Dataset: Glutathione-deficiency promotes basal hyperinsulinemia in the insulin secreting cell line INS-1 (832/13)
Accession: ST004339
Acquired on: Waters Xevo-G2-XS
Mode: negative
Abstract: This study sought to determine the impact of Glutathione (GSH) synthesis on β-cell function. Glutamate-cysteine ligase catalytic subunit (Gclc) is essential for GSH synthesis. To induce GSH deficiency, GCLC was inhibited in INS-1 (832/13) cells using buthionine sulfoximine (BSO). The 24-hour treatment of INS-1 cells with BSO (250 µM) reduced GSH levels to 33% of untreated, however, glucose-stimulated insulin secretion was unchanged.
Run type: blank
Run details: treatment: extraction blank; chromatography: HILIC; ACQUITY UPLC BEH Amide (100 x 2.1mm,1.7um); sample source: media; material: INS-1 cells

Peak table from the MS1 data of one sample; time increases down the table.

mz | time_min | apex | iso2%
641.351 | 0.42 | 2.9e3 | -
777.403 | 0.42 | 2.9e3 | -
473.897 | 0.42 | 3.7e4 | -
555.288 | 0.42 | 1.9e4 | -
477.530 | 0.42 | 1.9e4 | -
541.276 | 0.42 | 1.7e4 | -
441.225 | 0.42 | 1.6e4 | -
355.206 | 0.42 | 1.2e4 | -
453.295 | 0.42 | 8.1e3 | -
821.468 | 0.42 | 6.0e3 | 23
531.245 | 0.42 | 5.6e3 | -
443.242 | 0.42 | 5.0e3 | -
435.211 | 0.42 | 2.9e3 | -
439.280 | 0.43 | 1.9e4 | -
513.280 | 0.43 | 6.0e3 | -
138.021 | 0.43 | 4.1e3 | -
440.278 | 0.43 | 3.6e3 | -
419.069 | 0.43 | 2.1e4 | -
156.013 | 0.43 | 2.1e4 | -
411.247 | 0.43 | 1.3e4 | -
182.011 | 0.43 | 1.2e4 | -
479.289 | 0.43 | 3.4e3 | -
126.906 | 0.44 | 3.1e4 | -
195.072 | 0.44 | 2.5e4 | -
270.029 | 0.44 | 2.3e4 | -
252.153 | 0.44 | 1.3e4 | -
424.182 | 0.44 | 1.0e4 | -
460.239 | 0.44 | 8.5e3 | -
263.133 | 0.44 | 7.5e3 | -
835.483 | 0.44 | 7.3e3 | -
229.020 | 0.44 | 7.3e3 | -
497.322 | 0.44 | 6.9e3 | -
373.167 | 0.44 | 3.8e3 | -
487.271 | 0.44 | 3.6e3 | -
257.964 | 0.44 | 2.8e3 | -
341.541 | 0.44 | 3.5e4 | -
701.397 | 0.44 | 3.2e4 | -
212.226 | 0.44 | 1.6e4 | -
483.307 | 0.44 | 1.4e4 | -
625.430 | 0.44 | 9.9e3 | -
